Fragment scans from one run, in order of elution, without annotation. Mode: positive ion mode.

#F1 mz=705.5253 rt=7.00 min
m=117.0871 h=100.0; m=173.1534 h=86.4; m=175.1325 h=85.3; m=115.1089 h=82.0; m=365.1338 h=79.2; m=233.1768 h=50.9; m=349.2605 h=21.4; m=231.1958 h=19.1; m=174.1432 h=18.9; m=118.0899 h=18.7; m=465.3469 h=16.6; m=101.0941 h=15.4; m=176.1338 h=15.0; m=108.0821 h=14.1; m=289.2112 h=12.9; m=366.1399 h=12.7; m=518.9687 h=12.0; m=115.0717 h=11.1

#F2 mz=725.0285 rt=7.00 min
m=663.4526 h=100.0; m=607.3903 h=48.8; m=664.4589 h=43.2; m=725.0333 h=43.2; m=551.3301 h=29.7; m=495.2671 h=26.9; m=115.1112 h=24.5; m=552.3333 h=20.6; m=243.1741 h=15.0; m=233.1680 h=13.5; m=173.1504 h=13.3; m=685.4269 h=11.9; m=427.3084 h=9.8; m=175.1320 h=9.3; m=554.4401 h=9.3; m=231.1964 h=9.1; m=411.1801 h=8.6; m=303.8478 h=8.4

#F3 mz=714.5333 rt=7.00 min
m=173.1505 h=100.0; m=243.1769 h=68.2; m=185.1322 h=59.4; m=115.1106 h=45.2; m=272.1972 h=39.3; m=117.0874 h=36.8; m=81.0265 h=36.4; m=214.1561 h=34.2; m=233.1741 h=22.4; m=231.1962 h=20.0; m=244.1636 h=16.7; m=429.2926 h=14.7; m=101.0910 h=14.0; m=289.2417 h=12.5; m=711.5992 h=12.3; m=175.1263 h=11.4; m=215.1449 h=11.0; m=445.2751 h=11.0

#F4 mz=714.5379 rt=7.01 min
m=173.1523 h=100.0; m=214.1557 h=81.9; m=185.1320 h=60.9; m=115.1070 h=57.5; m=243.1777 h=55.2; m=81.0267 h=47.3; m=175.1326 h=37.1; m=272.2020 h=34.8; m=231.1936 h=29.5; m=117.0836 h=25.8; m=234.1740 h=24.6; m=272.6975 h=18.4; m=301.2173 h=18.1; m=174.1568 h=16.4; m=233.1745 h=15.6; m=251.1810 h=14.7; m=101.0912 h=14.5; m=712.4907 h=14.5

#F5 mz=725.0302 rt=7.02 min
m=663.4558 h=100.0; m=725.0255 h=60.7; m=607.3976 h=56.4; m=115.1083 h=35.3; m=173.1528 h=32.8; m=214.1575 h=29.8; m=685.4494 h=29.4; m=608.3976 h=27.3; m=664.4632 h=26.7; m=664.4949 h=22.7; m=243.1757 h=21.8; m=289.2360 h=19.3; m=309.2851 h=19.0; m=496.2719 h=16.6; m=495.2632 h=16.3; m=272.6981 h=15.3; m=723.5078 h=15.0; m=551.3229 h=14.1

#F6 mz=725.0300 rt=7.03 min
m=663.4493 h=100.0; m=173.1520 h=45.6; m=725.0225 h=40.7; m=607.3916 h=35.3; m=551.3327 h=33.6; m=608.4022 h=30.6; m=664.4516 h=30.3; m=495.2846 h=16.4; m=272.1960 h=14.8; m=115.1040 h=14.5; m=289.2367 h=12.6; m=243.1766 h=12.0; m=307.1074 h=11.5; m=665.4454 h=11.5; m=496.2711 h=11.2; m=380.7275 h=10.7; m=418.2976 h=10.7; m=685.4269 h=10.7

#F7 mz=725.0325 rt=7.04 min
m=663.4504 h=100.0; m=495.2604 h=60.5; m=664.4487 h=56.4; m=173.1526 h=52.1; m=725.0290 h=41.2; m=607.4025 h=40.8; m=551.3254 h=34.7; m=608.3915 h=25.5; m=717.0146 h=19.0; m=685.4302 h=18.7; m=665.4594 h=17.0; m=214.1611 h=16.0; m=552.3339 h=15.3; m=439.2089 h=14.3; m=471.3263 h=14.3; m=409.2837 h=13.3; m=665.3625 h=12.9; m=722.5618 h=12.9

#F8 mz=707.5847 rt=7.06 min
m=707.5790 h=100.0; m=365.1362 h=54.6; m=117.0882 h=48.9; m=173.1488 h=39.7; m=175.1331 h=35.8; m=115.0713 h=28.8; m=233.1743 h=28.8; m=115.1077 h=16.6; m=366.1378 h=15.9; m=137.1060 h=15.3; m=234.1743 h=13.3; m=269.2430 h=9.8; m=291.2148 h=9.6; m=349.2666 h=8.5; m=133.0854 h=8.1; m=108.0871 h=7.9; m=231.1938 h=7.9; m=283.2581 h=7.8

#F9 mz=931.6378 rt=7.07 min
m=931.6409 h=100.0; m=929.6711 h=14.2; m=619.3835 h=8.6; m=709.9151 h=8.6; m=186.1284 h=7.8; m=912.7189 h=7.8; m=930.0369 h=7.3; m=157.1159 h=7.1; m=927.7176 h=6.8; m=119.0945 h=6.6; m=273.1897 h=6.4; m=642.2236 h=6.4; m=427.8187 h=6.1; m=646.3368 h=6.1; m=896.7567 h=6.1; m=908.3691 h=5.9; m=331.2088 h=5.6; m=419.2961 h=5.6

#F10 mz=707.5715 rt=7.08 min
m=707.5782 h=100.0; m=175.1312 h=38.4; m=365.1370 h=26.7; m=173.1499 h=24.0; m=117.0892 h=23.2; m=233.1741 h=20.6; m=115.1071 h=19.0; m=115.0727 h=13.7; m=174.1429 h=11.7; m=291.2259 h=11.1; m=643.0587 h=9.7; m=166.1228 h=9.1; m=231.1946 h=8.7; m=366.1482 h=8.5; m=175.1644 h=6.5; m=249.0350 h=6.5; m=705.4888 h=6.3; m=163.1140 h=6.1

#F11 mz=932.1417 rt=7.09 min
m=932.1418 h=100.0; m=930.6362 h=30.0; m=929.6662 h=10.9; m=929.1375 h=9.3; m=912.6496 h=7.7; m=928.1754 h=6.9; m=930.1576 h=6.9; m=795.5359 h=6.4; m=929.2293 h=5.8; m=851.6000 h=5.7; m=506.3324 h=5.5; m=928.6628 h=5.5; m=854.5872 h=5.0; m=764.1851 h=4.8; m=361.2558 h=4.7; m=814.8560 h=4.7; m=115.0725 h=4.4; m=621.4123 h=3.8

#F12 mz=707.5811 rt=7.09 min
m=707.5804 h=100.0; m=365.1350 h=63.9; m=366.1388 h=27.8; m=175.1335 h=19.6; m=233.1745 h=18.2; m=117.0859 h=15.6; m=115.1092 h=11.4; m=291.2278 h=10.0; m=173.1459 h=7.8; m=176.1360 h=7.6; m=206.1383 h=7.4; m=157.1231 h=6.9; m=157.1045 h=6.2; m=151.1160 h=6.0; m=307.1190 h=5.8; m=703.9826 h=5.6; m=437.7706 h=5.4; m=541.2984 h=5.4

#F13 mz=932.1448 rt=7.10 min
m=932.1423 h=100.0; m=930.6403 h=29.0; m=930.1674 h=15.3; m=929.1655 h=12.4; m=929.6786 h=11.6; m=928.6646 h=6.2; m=796.5382 h=5.0; m=244.1645 h=4.1; m=360.2466 h=4.1; m=231.1635 h=4.0; m=289.1371 h=3.9; m=505.3308 h=3.9; m=928.1974 h=3.7; m=430.3774 h=3.5; m=273.1967 h=3.4; m=350.9808 h=3.4; m=927.4498 h=3.4; m=389.2766 h=3.3

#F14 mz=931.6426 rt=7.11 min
m=931.6409 h=100.0; m=929.6600 h=18.7; m=929.1665 h=8.7; m=505.3328 h=4.3; m=924.3510 h=3.7; m=621.4197 h=3.6; m=117.0864 h=3.5; m=101.0867 h=3.3; m=223.0605 h=3.2; m=796.5515 h=3.2; m=895.7163 h=3.2; m=928.5516 h=3.1; m=330.2145 h=3.1; m=737.4981 h=3.1; m=412.2288 h=3.0; m=291.2202 h=2.8; m=311.3281 h=2.8; m=927.6840 h=2.8

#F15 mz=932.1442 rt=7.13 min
m=932.1430 h=100.0; m=929.6602 h=10.4; m=930.1683 h=7.2; m=186.1242 h=5.8; m=929.1619 h=4.9; m=175.1332 h=3.0; m=930.5620 h=2.9; m=563.3830 h=2.8; m=447.3100 h=2.7; m=801.7351 h=2.6; m=564.3812 h=2.3; m=679.4685 h=2.3; m=928.6501 h=2.3; m=621.4147 h=2.2; m=157.1082 h=1.9; m=928.2855 h=1.9; m=886.6657 h=1.8; m=929.2386 h=1.8

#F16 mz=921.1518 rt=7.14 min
m=273.1874 h=100.0; m=244.1644 h=74.0; m=215.1439 h=60.0; m=186.1237 h=59.4; m=302.2074 h=53.3; m=175.1298 h=43.8; m=159.1334 h=41.0; m=679.4619 h=40.6; m=101.0925 h=33.7; m=737.5031 h=32.5; m=233.1763 h=32.1; m=331.2241 h=30.0; m=99.0755 h=29.8; m=418.2911 h=29.6; m=917.1160 h=29.4; m=505.3446 h=28.8; m=389.2565 h=28.3; m=360.2528 h=27.9

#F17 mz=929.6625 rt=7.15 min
m=564.3772 h=100.0; m=929.6726 h=90.2; m=795.5400 h=87.8; m=679.4744 h=74.4; m=398.2743 h=69.5; m=621.4230 h=56.1; m=680.4761 h=54.9; m=438.2884 h=53.7; m=563.3837 h=52.5; m=331.2096 h=48.8; m=505.3283 h=48.8; m=737.5103 h=48.8; m=115.0743 h=47.6; m=233.1763 h=47.6; m=137.1063 h=42.7; m=166.1294 h=41.5; m=921.1625 h=40.2; m=215.1407 h=37.8

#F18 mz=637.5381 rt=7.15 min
m=637.5358 h=100.0; m=311.2903 h=8.7; m=635.5199 h=7.0; m=284.2738 h=5.9; m=81.0659 h=5.4; m=101.0916 h=5.4; m=233.1729 h=5.4; m=295.0728 h=5.4; m=264.1287 h=5.2; m=489.2932 h=4.9; m=124.0844 h=4.7; m=326.2005 h=4.7; m=634.4463 h=4.7; m=429.7789 h=4.5; m=289.2993 h=4.4; m=466.3958 h=4.4; m=635.3791 h=4.4; m=271.1520 h=4.2

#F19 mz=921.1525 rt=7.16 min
m=244.1645 h=100.0; m=273.1891 h=99.5; m=175.1322 h=88.0; m=117.0869 h=73.8; m=215.1449 h=71.9; m=186.1210 h=66.0; m=101.0916 h=58.4; m=389.2692 h=56.6; m=563.3757 h=56.3; m=360.2542 h=49.9; m=331.2233 h=48.0; m=447.2959 h=45.5; m=621.4170 h=45.2; m=679.4680 h=44.7; m=87.0392 h=42.8; m=302.2086 h=42.8; m=737.5038 h=41.6; m=233.1774 h=39.7

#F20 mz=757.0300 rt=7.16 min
m=757.0268 h=100.0; m=754.5698 h=17.8; m=753.6244 h=15.8; m=344.9001 h=15.3; m=186.1194 h=12.6; m=754.0589 h=12.3; m=235.1552 h=11.5; m=173.1551 h=11.2; m=495.8205 h=10.1; m=496.3331 h=10.1; m=107.0839 h=9.6; m=724.1534 h=9.3; m=642.9491 h=9.0; m=660.4744 h=8.5; m=185.1311 h=8.2; m=214.1538 h=8.2; m=251.8125 h=8.2; m=542.3205 h=7.7

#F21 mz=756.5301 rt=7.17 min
m=756.5284 h=100.0; m=754.0450 h=7.9; m=185.1374 h=4.7; m=754.5618 h=4.7; m=753.5897 h=4.4; m=244.1636 h=4.4; m=438.2802 h=4.2; m=115.1073 h=3.8; m=81.0268 h=3.7; m=117.0892 h=3.4; m=754.6267 h=3.4; m=466.3117 h=3.0; m=337.0996 h=2.8; m=437.2766 h=2.8; m=661.7718 h=2.8; m=272.2076 h=2.7; m=583.4013 h=2.7; m=135.0863 h=2.5

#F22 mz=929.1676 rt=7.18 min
m=929.1656 h=100.0; m=621.4177 h=42.0; m=737.5023 h=41.6; m=795.5385 h=40.8; m=505.3338 h=31.4; m=447.2895 h=29.4; m=563.3800 h=27.8; m=233.1725 h=22.0; m=186.1175 h=21.2; m=215.1414 h=21.2; m=679.4536 h=20.8; m=101.0907 h=18.4; m=117.0882 h=18.0; m=99.0775 h=16.9; m=680.4799 h=16.1; m=738.4975 h=15.7; m=681.4608 h=15.3; m=853.5731 h=14.9

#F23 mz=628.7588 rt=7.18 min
m=628.7592 h=100.0; m=117.0904 h=26.2; m=383.2778 h=24.2; m=232.1131 h=22.6; m=175.1407 h=21.0; m=329.8676 h=20.6; m=204.1634 h=17.5; m=305.0944 h=17.1; m=380.2578 h=16.3; m=438.7841 h=16.3; m=389.2623 h=15.1; m=447.2765 h=14.7; m=283.0795 h=13.9; m=196.1605 h=13.5; m=563.3805 h=13.5; m=306.2011 h=13.1; m=425.3156 h=13.1; m=289.1025 h=12.7

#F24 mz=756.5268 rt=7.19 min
m=756.5279 h=100.0; m=754.0530 h=15.4; m=754.5528 h=12.7; m=173.1567 h=8.1; m=117.0884 h=6.1; m=301.2181 h=5.8; m=115.1049 h=4.2; m=754.6354 h=3.6; m=231.2023 h=3.2; m=738.5927 h=2.9; m=214.1516 h=2.7; m=752.5989 h=2.7; m=243.1780 h=2.5; m=638.9510 h=2.5; m=496.3206 h=2.5; m=186.1368 h=2.4; m=563.3718 h=2.3; m=745.5388 h=2.3

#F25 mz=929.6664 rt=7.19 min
m=929.6603 h=100.0; m=621.4179 h=74.9; m=679.4551 h=30.1; m=795.5424 h=30.1; m=157.1248 h=28.9; m=389.2614 h=28.5; m=117.0866 h=23.8; m=244.1634 h=22.6; m=505.3420 h=22.6; m=563.3710 h=22.6; m=737.5151 h=20.9; m=101.0972 h=20.5; m=926.6957 h=20.5; m=233.1804 h=20.1; m=738.5068 h=19.7; m=523.3884 h=18.0; m=853.5698 h=17.6; m=447.3121 h=17.2

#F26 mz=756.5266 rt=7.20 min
m=756.5276 h=100.0; m=754.0528 h=9.7; m=754.5632 h=6.7; m=173.1518 h=6.7; m=247.8332 h=4.1; m=214.1553 h=3.7; m=272.1933 h=3.2; m=81.0230 h=3.0; m=173.1268 h=2.8; m=409.1814 h=2.7; m=243.1738 h=2.6; m=409.2661 h=2.6; m=185.1387 h=2.5; m=115.1100 h=2.2; m=267.1785 h=2.2; m=525.8537 h=2.1; m=342.9074 h=2.0; m=496.3307 h=1.9

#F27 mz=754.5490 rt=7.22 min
m=173.1480 h=100.0; m=754.5494 h=80.8; m=301.2178 h=79.3; m=214.1551 h=56.9; m=117.0889 h=52.3; m=752.5874 h=46.9; m=751.6160 h=45.4; m=243.1759 h=33.1; m=351.2199 h=33.1; m=365.1534 h=33.1; m=207.0230 h=27.7; m=357.2862 h=26.9; m=429.3022 h=26.9; m=679.4641 h=25.4; m=746.0657 h=25.4; m=448.0646 h=24.6; m=496.3348 h=23.1; m=166.1275 h=22.3

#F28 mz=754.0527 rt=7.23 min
m=117.0904 h=100.0; m=754.0620 h=82.1; m=173.1557 h=58.3; m=496.3288 h=54.8; m=99.0756 h=51.2; m=738.4955 h=50.0; m=214.1535 h=48.8; m=525.3647 h=47.6; m=545.3679 h=44.0; m=137.0994 h=42.8; m=253.8473 h=42.8; m=301.7213 h=42.8; m=326.2103 h=40.5; m=748.7314 h=39.3; m=350.2554 h=38.1; m=413.3933 h=38.1; m=247.0379 h=35.7; m=515.3357 h=35.7

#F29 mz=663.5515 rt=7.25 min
m=663.5536 h=100.0; m=551.3359 h=26.3; m=607.4017 h=26.1; m=495.2650 h=16.0; m=608.3909 h=15.5; m=496.2732 h=12.4; m=136.1189 h=8.8; m=449.3079 h=8.1; m=552.3130 h=7.9; m=611.5885 h=7.9; m=661.5115 h=7.9; m=309.1870 h=7.2; m=310.2794 h=7.2; m=173.0800 h=7.0; m=659.9724 h=7.0; m=354.2092 h=6.7; m=511.8201 h=6.7; m=660.5311 h=6.5

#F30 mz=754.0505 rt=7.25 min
m=754.0584 h=100.0; m=272.1948 h=53.3; m=214.1531 h=49.6; m=751.6016 h=47.4; m=719.6552 h=30.7; m=752.5320 h=29.9; m=395.2746 h=28.5; m=324.9699 h=24.8; m=750.5278 h=24.8; m=751.5103 h=24.8; m=469.2901 h=23.4; m=637.2979 h=23.4; m=729.9786 h=23.4; m=168.9512 h=22.6; m=173.1490 h=22.6; m=267.1770 h=22.6; m=495.3317 h=22.6; m=547.2177 h=21.2

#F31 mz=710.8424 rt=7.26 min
m=365.1330 h=100.0; m=707.5831 h=50.6; m=175.1324 h=40.8; m=215.1420 h=33.8; m=366.1468 h=26.1; m=81.0268 h=25.8; m=206.1436 h=25.8; m=708.5713 h=23.6; m=264.1849 h=22.9; m=291.2240 h=22.0; m=195.8051 h=21.3; m=117.0875 h=19.8; m=157.1240 h=18.2; m=108.0824 h=17.5; m=173.1184 h=17.5; m=253.1952 h=17.5; m=166.1253 h=16.2; m=186.1209 h=16.2

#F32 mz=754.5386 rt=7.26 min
m=117.0885 h=100.0; m=173.1530 h=91.3; m=525.3474 h=89.6; m=751.5299 h=77.6; m=185.1293 h=74.1; m=752.0672 h=62.1; m=558.7816 h=58.6; m=141.1047 h=56.9; m=379.7457 h=56.9; m=609.0599 h=55.2; m=336.0440 h=53.4; m=729.0187 h=51.7; m=297.0653 h=48.3; m=746.0541 h=48.3; m=192.0728 h=46.6; m=273.1917 h=46.6; m=87.0433 h=44.8; m=194.0883 h=44.8

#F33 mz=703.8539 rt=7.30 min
m=175.1317 h=100.0; m=365.1360 h=93.9; m=233.1732 h=58.7; m=117.0880 h=50.3; m=108.0829 h=37.6; m=115.0738 h=22.8; m=366.1415 h=18.5; m=176.1362 h=16.4; m=99.0761 h=15.8; m=137.1038 h=15.8; m=292.2104 h=15.8; m=701.4766 h=15.4; m=101.0929 h=14.4; m=253.0312 h=14.4; m=407.3121 h=12.8; m=253.1865 h=12.1; m=425.3155 h=11.7; m=224.1654 h=11.4

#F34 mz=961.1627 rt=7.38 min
m=961.1669 h=100.0; m=958.1770 h=7.9; m=959.2004 h=7.8; m=959.6439 h=7.6; m=958.6890 h=6.8; m=682.4673 h=3.4; m=621.4321 h=2.7; m=186.1143 h=2.5; m=563.3884 h=2.5; m=601.2299 h=2.4; m=737.5117 h=2.4; m=622.4179 h=2.2; m=738.4972 h=2.1; m=951.1432 h=2.1; m=244.1107 h=2.1; m=310.1855 h=2.1; m=447.1329 h=1.9; m=583.3753 h=1.9

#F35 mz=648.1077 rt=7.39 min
m=337.1063 h=100.0; m=648.1027 h=83.1; m=338.1100 h=12.2; m=588.5531 h=10.6; m=309.1071 h=8.5; m=345.9218 h=7.7; m=108.0849 h=7.1; m=548.1057 h=7.1; m=117.0901 h=6.4; m=87.0353 h=6.1; m=286.8544 h=6.1; m=289.0487 h=6.1; m=519.8490 h=5.9; m=640.5238 h=5.7; m=189.0014 h=5.6; m=345.2670 h=5.6; m=446.2824 h=5.6; m=155.0691 h=5.4

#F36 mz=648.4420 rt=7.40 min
m=648.4399 h=100.0; m=337.1046 h=69.7; m=233.1741 h=7.9; m=338.1136 h=7.2; m=186.1263 h=5.5; m=213.1240 h=5.2; m=331.2090 h=4.5; m=203.0978 h=4.4; m=588.5603 h=4.2; m=197.0817 h=3.6; m=336.9761 h=3.6; m=448.3027 h=3.3; m=525.3425 h=3.3; m=183.1232 h=3.2; m=493.2668 h=3.2; m=290.1657 h=3.1; m=445.7602 h=3.1; m=587.5481 h=3.1

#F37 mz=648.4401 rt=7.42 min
m=648.4402 h=100.0; m=337.1046 h=58.0; m=117.0854 h=7.9; m=447.2852 h=5.8; m=338.1101 h=5.5; m=175.1251 h=5.0; m=645.5131 h=4.4; m=595.7396 h=4.2; m=247.8256 h=4.0; m=400.7571 h=4.0; m=583.2485 h=4.0; m=365.1413 h=3.9; m=505.3366 h=3.9; m=159.1100 h=3.7; m=189.0049 h=3.7; m=204.1625 h=3.7; m=382.3363 h=3.7; m=87.0416 h=3.6

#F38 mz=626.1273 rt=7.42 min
m=623.0327 h=100.0; m=624.0362 h=18.7; m=622.0266 h=14.7; m=175.1320 h=4.8; m=233.1738 h=4.1; m=117.0885 h=4.1

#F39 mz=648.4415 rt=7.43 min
m=337.1045 h=100.0; m=648.4401 h=88.8; m=166.1214 h=6.6; m=175.1271 h=6.2; m=338.1130 h=5.3; m=261.1342 h=5.1; m=386.2307 h=4.5

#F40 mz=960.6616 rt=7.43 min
m=960.6662 h=100.0; m=958.7161 h=4.2; m=679.4714 h=3.4; m=175.1295 h=3.3; m=958.1718 h=3.1; m=959.1251 h=2.9; m=896.0270 h=2.7; m=389.2471 h=2.6; m=333.2020 h=2.1; m=737.4814 h=2.1; m=834.9570 h=2.1; m=821.6163 h=2.0; m=899.0424 h=1.9; m=99.0811 h=1.8; m=283.2647 h=1.8; m=337.1285 h=1.8; m=397.2732 h=1.8; m=563.3660 h=1.8

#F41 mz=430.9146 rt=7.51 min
m=311.2949 h=100.0; m=312.3009 h=32.7; m=429.1435 h=4.9; m=197.8917 h=4.8; m=362.8216 h=4.8; m=160.0809 h=4.5; m=313.3047 h=4.4

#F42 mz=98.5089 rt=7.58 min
m=87.0003 h=100.0; m=96.0065 h=35.5; m=97.0061 h=18.7; m=90.9394 h=9.7; m=77.9906 h=7.0; m=86.9606 h=4.9

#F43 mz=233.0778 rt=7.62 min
m=233.0779 h=100.0; m=221.0779 h=13.3; m=107.9452 h=12.1; m=105.0281 h=11.5; m=168.9383 h=11.5; m=201.9942 h=10.9; m=167.9460 h=9.7; m=204.9316 h=9.7; m=149.0130 h=9.1; m=178.9146 h=8.8; m=192.9804 h=8.8; m=106.9402 h=8.5; m=217.9488 h=8.5; m=190.9305 h=7.9; m=208.9716 h=7.9; m=148.9861 h=7.3; m=160.9777 h=7.3; m=209.9457 h=7.3

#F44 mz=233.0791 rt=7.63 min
m=233.0800 h=100.0; m=226.9570 h=19.4; m=209.0629 h=13.9; m=209.9539 h=10.7; m=144.9566 h=9.4; m=152.9033 h=8.9; m=159.9633 h=8.6; m=192.9472 h=8.4; m=229.9373 h=7.1; m=186.9367 h=6.8; m=218.0713 h=6.5; m=167.9521 h=6.3; m=190.9728 h=6.3; m=192.9811 h=6.3; m=194.9532 h=6.3; m=210.9476 h=6.3; m=148.9686 h=5.8; m=178.9077 h=5.8

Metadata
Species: Homo sapiens
MS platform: maXis
Material: skin
Clinical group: healthy
Dataset: DrugMetabolism
